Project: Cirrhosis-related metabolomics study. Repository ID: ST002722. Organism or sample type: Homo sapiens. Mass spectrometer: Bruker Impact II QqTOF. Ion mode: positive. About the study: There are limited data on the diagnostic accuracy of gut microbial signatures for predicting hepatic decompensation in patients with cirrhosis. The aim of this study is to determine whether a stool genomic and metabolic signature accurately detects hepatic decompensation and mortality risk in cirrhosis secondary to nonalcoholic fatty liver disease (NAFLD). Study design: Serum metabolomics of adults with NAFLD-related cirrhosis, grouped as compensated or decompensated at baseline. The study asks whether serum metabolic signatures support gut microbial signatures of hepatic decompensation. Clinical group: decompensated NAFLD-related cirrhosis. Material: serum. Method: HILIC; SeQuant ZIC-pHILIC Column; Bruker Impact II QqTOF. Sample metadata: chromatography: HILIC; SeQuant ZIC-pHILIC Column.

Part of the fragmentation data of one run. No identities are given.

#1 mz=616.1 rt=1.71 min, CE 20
strong (>30%): 223.1

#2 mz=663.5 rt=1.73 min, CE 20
strong (>30%): 663.5 607.4

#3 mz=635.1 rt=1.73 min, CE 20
strong (>30%): 223.1 206.1
medium (5-30%): 428.1 411.1 225.1 224.1 207.1
weak (<5%): 430.1 429.1 208.1

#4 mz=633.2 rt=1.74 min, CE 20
strong (>30%): 223.1 206.1
medium (5-30%): 428.1 411.1 224.1
weak (<5%): 429.1 225.1 208.1 207.1

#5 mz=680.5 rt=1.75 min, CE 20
strong (>30%): 664.5 663.5
medium (5-30%): 665.5 608.4 607.4
weak (<5%): 680.5 666.5 551.3

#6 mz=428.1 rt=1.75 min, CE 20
strong (>30%): 223.1 206.1
medium (5-30%): 207.1
weak (<5%): 225.1 224.1 208.1

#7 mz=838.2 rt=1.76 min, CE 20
strong (>30%): 428.1 223.1
medium (5-30%): 633.2 430.1 429.1 411.1 224.1 206.1
weak (<5%): 412.1 225.1

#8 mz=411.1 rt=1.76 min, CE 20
strong (>30%): 206.1

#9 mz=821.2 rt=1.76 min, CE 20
strong (>30%): 428.1 223.1

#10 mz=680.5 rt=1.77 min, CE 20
strong (>30%): 664.5 663.5
medium (5-30%): 665.5 608.4 607.4
weak (<5%): 680.5 666.5 551.3

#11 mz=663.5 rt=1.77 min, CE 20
strong (>30%): 663.5 607.4
medium (5-30%): 608.4 552.3 551.3 495.3
weak (<5%): 609.4 553.3

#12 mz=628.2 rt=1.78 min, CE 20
strong (>30%): 372.1 371.1 355.1 223.1
medium (5-30%): 446.1 445.1 373.1 356.1 297.1 206.1

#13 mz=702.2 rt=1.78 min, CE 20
strong (>30%): 445.1 372.1 371.1 355.1 223.1
medium (5-30%): 702.2 446.1 429.1 356.1 297.1

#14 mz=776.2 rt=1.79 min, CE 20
strong (>30%): 776.5 776.2 445.1 372.1 371.1
medium (5-30%): 741.5 429.1 355.1 297.1 223.1

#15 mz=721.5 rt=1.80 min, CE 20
strong (>30%): 664.5 663.5
medium (5-30%): 721.5 721.5 665.5 608.4 607.4
weak (<5%): 685.4

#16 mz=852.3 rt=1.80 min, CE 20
strong (>30%): 445.1 372.1 371.1 355.1
medium (5-30%): 852.3 850.3 446.1 429.1 373.1 223.1

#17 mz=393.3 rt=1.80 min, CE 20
strong (>30%): 376.3
medium (5-30%): 377.3
weak (<5%): 378.3

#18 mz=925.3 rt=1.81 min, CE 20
strong (>30%): 925.3 445.1 372.1 371.1 355.1
medium (5-30%): 922.7 447.1 446.1 429.1 373.1

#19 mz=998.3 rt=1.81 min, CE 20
strong (>30%): 998.3 664.5 663.5 445.1 372.1 371.1
medium (5-30%): 446.1 429.1 373.1 355.1

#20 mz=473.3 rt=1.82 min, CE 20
strong (>30%): 473.3 458.3 457.3 417.3 361.2 89.1

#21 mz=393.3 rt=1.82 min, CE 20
strong (>30%): 376.3
medium (5-30%): 377.3
weak (<5%): 378.3

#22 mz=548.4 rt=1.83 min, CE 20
strong (>30%): 531.4 514.4 513.4 427.3 257.2
medium (5-30%): 548.4 532.4 428.3 343.3 89.1

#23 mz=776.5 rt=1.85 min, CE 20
strong (>30%): 776.5 741.5 371.1
medium (5-30%): 776.6 776.2 742.5 675.5 485.3 445.1 229.1

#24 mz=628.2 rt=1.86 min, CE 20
strong (>30%): 372.1 371.1 355.1 223.1 133.1 89.1
medium (5-30%): 373.1 159.1 145.1 103.1

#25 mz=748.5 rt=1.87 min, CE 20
strong (>30%): 748.5 748.5 714.5 713.5
medium (5-30%): 646.5 485.3 229.1 159.1 133.1 89.1

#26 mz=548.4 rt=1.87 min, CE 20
strong (>30%): 531.4 514.4 513.4 257.2
medium (5-30%): 548.4 532.4 427.3 343.3 171.1 89.1

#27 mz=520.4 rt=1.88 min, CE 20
strong (>30%): 503.3 485.3 315.2 229.1
medium (5-30%): 520.4 486.3 427.3 257.2 171.1 89.1

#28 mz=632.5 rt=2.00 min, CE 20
strong (>30%): 632.5 147.1 133.1 103.1 89.1
medium (5-30%): 177.1 159.1 145.1 115.1 101.1

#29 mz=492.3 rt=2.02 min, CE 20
strong (>30%): 457.3 229.1
medium (5-30%): 475.3 458.3 399.2 287.2 257.2 133.1 103.1 89.1

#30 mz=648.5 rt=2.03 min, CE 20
strong (>30%): 648.5 646.5 147.1 133.1 103.1 89.1
medium (5-30%): 191.1 177.1 145.1 101.1

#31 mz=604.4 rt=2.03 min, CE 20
strong (>30%): 604.4 602.4 147.1 145.1 133.1 103.1 101.1 89.1
medium (5-30%): 191.1 177.1

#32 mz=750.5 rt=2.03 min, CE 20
strong (>30%): 750.5 748.5 147.1 133.1 103.1 89.1
medium (5-30%): 191.1 177.1 159.1 145.1

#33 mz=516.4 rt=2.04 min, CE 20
strong (>30%): 516.4 485.3 315.2 229.1 133.1 103.1 89.1
medium (5-30%): 503.3 257.2 147.1

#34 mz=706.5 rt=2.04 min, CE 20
strong (>30%): 706.5 704.5 147.1 133.1 103.1 89.1
medium (5-30%): 191.1 177.1 159.1 145.1

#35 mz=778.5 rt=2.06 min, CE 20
strong (>30%): 778.6 147.1 133.1 103.1 89.1
medium (5-30%): 776.6 191.1 177.1 159.1 145.1

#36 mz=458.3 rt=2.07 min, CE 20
strong (>30%): 458.3 441.3 147.1 133.1 103.1 89.1
medium (5-30%): 442.3 427.3 257.2 117.1

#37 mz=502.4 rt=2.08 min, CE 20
strong (>30%): 502.4 485.3 471.3 147.1 133.1 103.1 89.1
medium (5-30%): 500.4 101.1 101.1

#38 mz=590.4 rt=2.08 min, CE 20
strong (>30%): 590.4 588.4 147.1 133.1 103.1 89.1
medium (5-30%): 191.1 177.1 145.1 101.1

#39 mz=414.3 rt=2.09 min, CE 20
strong (>30%): 397.3 103.1 89.1
medium (5-30%): 414.3 398.3 161.1 147.1 133.1 117.1 101.1

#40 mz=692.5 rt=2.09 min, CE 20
strong (>30%): 692.5 690.5 147.1 133.1 103.1 89.1
medium (5-30%): 191.1 177.1 145.1 101.1

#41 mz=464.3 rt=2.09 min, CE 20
strong (>30%): 429.3 427.3 257.2
medium (5-30%): 430.3 428.3 229.1 201.1 173.1 171.1 89.1

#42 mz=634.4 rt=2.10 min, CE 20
strong (>30%): 634.4 632.5 177.1 147.1 133.1 103.1 89.1
medium (5-30%): 632.0 191.1 145.1

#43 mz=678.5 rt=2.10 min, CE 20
strong (>30%): 678.5 676.5 676.0 191.1 177.1 147.1 133.1 103.1 89.1
medium (5-30%): 663.5

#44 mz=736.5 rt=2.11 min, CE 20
strong (>30%): 736.5 734.5 147.1 133.1 103.1 89.1
medium (5-30%): 191.1 177.1 159.1 145.1

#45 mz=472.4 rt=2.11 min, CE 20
strong (>30%): 472.4 455.3 147.1 133.1 103.1 89.1
medium (5-30%): 117.1 101.1 101.1 87.0

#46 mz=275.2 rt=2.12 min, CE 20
strong (>30%): 257.2 189.1 171.1 125.1 97.1 83.1 69.1
medium (5-30%): 258.2 107.1 81.1

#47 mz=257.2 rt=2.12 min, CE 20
strong (>30%): 257.2 171.1 125.1 97.1 83.1 69.1
medium (5-30%): 189.1 107.1

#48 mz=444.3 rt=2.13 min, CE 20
strong (>30%): 444.3 427.3 147.1 133.1 103.1 89.1
medium (5-30%): 428.3 257.2 191.1 101.1

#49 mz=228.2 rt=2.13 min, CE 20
strong (>30%): 109.1 95.1 83.1 81.1 67.1
medium (5-30%): 193.2 175.2 97.1 93.1 69.1

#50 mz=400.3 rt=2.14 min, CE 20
strong (>30%): 383.3 147.1 103.1 89.1
medium (5-30%): 400.3 384.3 191.1 161.1 133.1 101.1

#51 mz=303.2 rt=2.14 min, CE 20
strong (>30%): 285.2 271.2 217.1 199.1 153.1 135.1 113.1 69.1
medium (5-30%): 139.1 101.1

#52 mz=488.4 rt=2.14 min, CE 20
strong (>30%): 488.4 471.3 457.3 147.1 133.1 103.1 89.1
medium (5-30%): 257.2 229.1 191.1

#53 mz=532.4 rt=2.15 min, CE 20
strong (>30%): 532.4 147.1 133.1 103.1 89.1
medium (5-30%): 530.4 515.3 499.3 191.1 177.1

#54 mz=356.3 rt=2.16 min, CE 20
strong (>30%): 339.2 147.1 103.1 89.1
medium (5-30%): 340.2 338.3 205.1 161.1 117.1 101.1

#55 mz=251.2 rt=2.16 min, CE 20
strong (>30%): 167.1 117.1 115.1 103.1 101.1 99.0 87.0 69.1 67.1

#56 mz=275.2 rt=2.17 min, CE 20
strong (>30%): 257.2 189.1 171.1 125.1 97.1 83.1 69.1
medium (5-30%): 258.2 143.1 107.1

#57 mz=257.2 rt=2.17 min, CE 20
strong (>30%): 257.2 171.1 125.1 97.1 83.1 69.1
medium (5-30%): 189.1 107.1 81.1 79.1

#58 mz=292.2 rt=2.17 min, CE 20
strong (>30%): 257.2 189.1 171.1 125.1 97.1
medium (5-30%): 258.2 172.1 107.1 83.1 69.1

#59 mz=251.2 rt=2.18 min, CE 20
strong (>30%): 167.1 117.1 101.1 99.0
medium (5-30%): 115.1 103.1 87.0 69.1

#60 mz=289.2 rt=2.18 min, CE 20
strong (>30%): 257.2 189.1 171.1 125.1 97.1 69.1
medium (5-30%): 275.2 107.1 93.1 83.1

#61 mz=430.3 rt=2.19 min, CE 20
strong (>30%): 430.3 413.3 133.1 103.1 89.1
medium (5-30%): 414.3 399.2 229.1 147.1 101.1

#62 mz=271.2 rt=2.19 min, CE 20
strong (>30%): 257.2 189.1 171.1 125.1 107.1 97.1 83.1 69.1
medium (5-30%): 271.2 81.1

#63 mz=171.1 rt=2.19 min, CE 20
strong (>30%): 107.1 97.1 83.1 79.1
medium (5-30%): 81.1

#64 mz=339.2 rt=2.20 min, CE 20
strong (>30%): 325.2 147.1 133.1 103.1 89.1
medium (5-30%): 339.4 191.1 101.1 83.1 69.1

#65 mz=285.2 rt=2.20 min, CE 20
strong (>30%): 285.2 201.1 89.1 69.1
medium (5-30%): 249.2 95.1

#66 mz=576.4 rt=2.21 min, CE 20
strong (>30%): 576.4 574.4 147.1 133.1 103.1 89.1
medium (5-30%): 559.4 191.1 177.1 87.0

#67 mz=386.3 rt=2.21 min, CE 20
strong (>30%): 369.3 133.1 103.1 89.1
medium (5-30%): 386.3 370.3 191.1 177.1 147.1 101.1

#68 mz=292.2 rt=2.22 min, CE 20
strong (>30%): 257.2 189.1 171.1 125.1 97.1
medium (5-30%): 258.2 172.1 107.1 83.1 69.1

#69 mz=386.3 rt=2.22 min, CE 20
strong (>30%): 369.3 147.1 133.1 103.1 89.1
medium (5-30%): 386.3 370.3 191.1 114.1 101.1

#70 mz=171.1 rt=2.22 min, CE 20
strong (>30%): 97.1 83.1
medium (5-30%): 125.1 107.1 81.1 79.1

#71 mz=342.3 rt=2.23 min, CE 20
strong (>30%): 325.2 147.1 133.1 103.1 89.1
medium (5-30%): 326.2 205.1 191.1 161.1 101.1

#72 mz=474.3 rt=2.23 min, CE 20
strong (>30%): 474.3 457.3 133.1 103.1 89.1
medium (5-30%): 472.4 455.3 443.3 177.1 147.1

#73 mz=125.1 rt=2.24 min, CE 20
strong (>30%): 125.1 81.1

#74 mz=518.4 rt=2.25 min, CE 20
strong (>30%): 518.4 485.3 229.1 133.1 89.1
medium (5-30%): 516.4 503.3 486.3 315.2 103.1

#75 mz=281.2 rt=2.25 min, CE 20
strong (>30%): 244.2 113.1 101.1 89.1 81.1 69.1
medium (5-30%): 158.1 103.1 95.1 83.1

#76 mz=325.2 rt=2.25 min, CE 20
strong (>30%): 309.2 133.1 117.1 101.1 89.1
medium (5-30%): 311.2 177.1 175.1 113.1 103.1

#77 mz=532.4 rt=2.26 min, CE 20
strong (>30%): 532.4 147.1 133.1 103.1 89.1
medium (5-30%): 530.4 515.4 499.3 191.1 177.1

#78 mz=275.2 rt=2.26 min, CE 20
strong (>30%): 257.2 189.1 171.1 125.1 97.1 83.1 69.1
medium (5-30%): 258.2 126.1 107.1

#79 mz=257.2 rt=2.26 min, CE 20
strong (>30%): 257.2 171.1 125.1 97.1 83.1 69.1
medium (5-30%): 189.1 107.1 81.1 67.1

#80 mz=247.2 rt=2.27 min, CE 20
strong (>30%): 229.1 171.1 125.1 97.1 83.1
medium (5-30%): 211.1 189.1 107.1 81.1 69.1

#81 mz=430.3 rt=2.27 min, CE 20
strong (>30%): 430.3 413.3 133.1 89.1
medium (5-30%): 414.3 399.2 229.1 191.1 147.1 103.1

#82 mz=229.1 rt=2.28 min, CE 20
strong (>30%): 109.1 97.1 95.1 83.1 81.1 67.1
medium (5-30%): 229.1 175.2 125.1 69.1

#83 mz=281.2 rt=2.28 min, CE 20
strong (>30%): 244.2 176.1 158.1 157.1 113.1 103.1 101.1 89.1 83.1 69.1

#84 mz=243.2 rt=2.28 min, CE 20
strong (>30%): 243.2 157.1 125.1 111.1 95.1 83.1 81.1 69.1
medium (5-30%): 229.2 211.1

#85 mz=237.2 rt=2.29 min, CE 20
strong (>30%): 113.1 103.1
medium (5-30%): 109.1 107.1 101.1 89.1

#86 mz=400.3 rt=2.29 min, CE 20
strong (>30%): 383.3 147.1 103.1 89.1
medium (5-30%): 400.3 384.3 205.1 161.1 133.1 101.1

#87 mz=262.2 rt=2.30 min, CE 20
strong (>30%): 229.1 171.1 125.1 97.1 83.1
medium (5-30%): 189.1 157.1 111.1 107.1 69.1

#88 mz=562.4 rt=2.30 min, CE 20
strong (>30%): 562.4 560.4 529.3 343.3 147.1 133.1 103.1 89.1
medium (5-30%): 545.4 177.1

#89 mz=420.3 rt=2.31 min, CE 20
strong (>30%): 385.2 257.2
medium (5-30%): 403.2 387.2 386.2 258.2 229.1 215.1 171.1 89.1

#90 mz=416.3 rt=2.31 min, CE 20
strong (>30%): 416.3 399.3 257.2 133.1 89.1
medium (5-30%): 400.3 397.3 385.2 147.1 103.1

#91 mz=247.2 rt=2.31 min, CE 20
strong (>30%): 229.1 189.1 171.1 125.1 97.1 83.1
medium (5-30%): 230.2 143.1 107.1 69.1

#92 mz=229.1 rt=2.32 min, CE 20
strong (>30%): 229.1 125.1 109.1 97.1 95.1 83.1 81.1 69.1 67.1
medium (5-30%): 107.1

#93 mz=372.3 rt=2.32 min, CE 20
strong (>30%): 355.2 133.1 89.1
medium (5-30%): 372.3 356.2 191.1 177.1 147.1 103.1 87.0

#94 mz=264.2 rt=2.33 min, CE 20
strong (>30%): 229.1 171.1 125.1 97.1
medium (5-30%): 230.2 189.1 143.1 107.1 83.1 69.1

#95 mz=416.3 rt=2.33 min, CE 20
strong (>30%): 399.3 133.1 89.1
medium (5-30%): 416.3 400.3 397.3 257.2 177.1 147.1 103.1

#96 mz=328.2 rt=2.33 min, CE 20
strong (>30%): 311.2 133.1 89.1
medium (5-30%): 312.2 231.1 177.1 147.1 117.1 103.1 101.1

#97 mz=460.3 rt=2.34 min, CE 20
strong (>30%): 460.3 445.3 443.3 427.3 257.2 133.1 103.1 89.1
medium (5-30%): 428.3 171.1

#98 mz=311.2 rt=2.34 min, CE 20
strong (>30%): 295.2 161.1 159.1 133.1 117.1 103.1 101.1 89.1
medium (5-30%): 115.1

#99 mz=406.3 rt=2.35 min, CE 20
strong (>30%): 257.2
medium (5-30%): 389.2 371.2 258.2 229.2 201.1 171.1 132.1 115.0 69.1

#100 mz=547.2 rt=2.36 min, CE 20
strong (>30%): 547.2 531.4 530.2 529.2 513.4 257.2 147.1 133.1 103.1 89.1

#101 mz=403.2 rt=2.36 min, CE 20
strong (>30%): 257.2
medium (5-30%): 371.2 243.2 229.1 201.1 171.1 133.1 115.0 89.1 69.1

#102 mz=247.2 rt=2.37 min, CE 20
strong (>30%): 229.1 189.1 171.1 125.1 97.1
medium (5-30%): 143.1 125.1 107.1 83.1 69.1

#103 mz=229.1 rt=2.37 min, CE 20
strong (>30%): 229.1 125.1 97.1 95.1 83.1 81.1 69.1 67.1
medium (5-30%): 109.1 79.1

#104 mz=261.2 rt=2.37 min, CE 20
strong (>30%): 229.1 171.1 125.1 97.1 83.1
medium (5-30%): 189.1 143.1 125.1 107.1 69.1

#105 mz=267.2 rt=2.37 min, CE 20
strong (>30%): 230.2 126.1 98.1 97.1
medium (5-30%): 190.1 172.1 125.1 89.1 83.1 69.1

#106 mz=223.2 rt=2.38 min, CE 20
strong (>30%): 103.1 89.1 87.0
medium (5-30%): 101.1 93.1 73.1

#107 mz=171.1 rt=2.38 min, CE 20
strong (>30%): 97.1 83.1 81.1
medium (5-30%): 125.1 109.1 107.1 84.1 79.1 69.1 67.1

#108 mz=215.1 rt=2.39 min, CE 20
strong (>30%): 151.1 133.1 119.1 109.1 95.1 91.1 83.1 81.1 67.1
medium (5-30%): 69.1

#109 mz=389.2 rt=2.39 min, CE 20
strong (>30%): 376.3 257.2 229.2 187.1
medium (5-30%): 370.3 357.2 171.1 118.1 114.1 89.1

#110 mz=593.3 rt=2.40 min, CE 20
strong (>30%): 593.3 303.2 180.1 89.1
medium (5-30%): 591.3 468.3 304.2 301.2 133.1 103.1

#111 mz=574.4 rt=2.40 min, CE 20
strong (>30%): 574.4 147.1 133.1 117.1 103.1 103.0 89.1
medium (5-30%): 191.1 177.1 101.1

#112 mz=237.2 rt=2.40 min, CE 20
strong (>30%): 223.2 147.1 113.1 103.1 89.1

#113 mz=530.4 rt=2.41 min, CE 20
strong (>30%): 530.4 133.1 117.1 103.0 89.1
medium (5-30%): 515.3 513.3 177.1 147.1 103.1

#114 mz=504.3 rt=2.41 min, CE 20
strong (>30%): 504.3 487.3 471.3 133.1 89.1
medium (5-30%): 502.4 489.3 257.2 147.1 103.1

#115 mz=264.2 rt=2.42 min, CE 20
strong (>30%): 229.2 171.1 143.1 125.1 97.1
medium (5-30%): 230.2 189.1 125.1 83.1 69.1

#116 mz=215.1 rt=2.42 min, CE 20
strong (>30%): 215.1 151.1 137.1 133.1 109.1 95.1 91.1 83.1 81.1 67.1

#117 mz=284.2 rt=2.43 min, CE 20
strong (>30%): 267.2 133.1 89.1
medium (5-30%): 191.1 147.1 103.1 101.1 87.0
weak (<5%): 151.1 90.1

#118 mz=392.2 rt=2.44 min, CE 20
strong (>30%): 376.3 257.2 229.1
medium (5-30%): 377.3 357.2 258.2 243.2 187.1 125.1 69.1
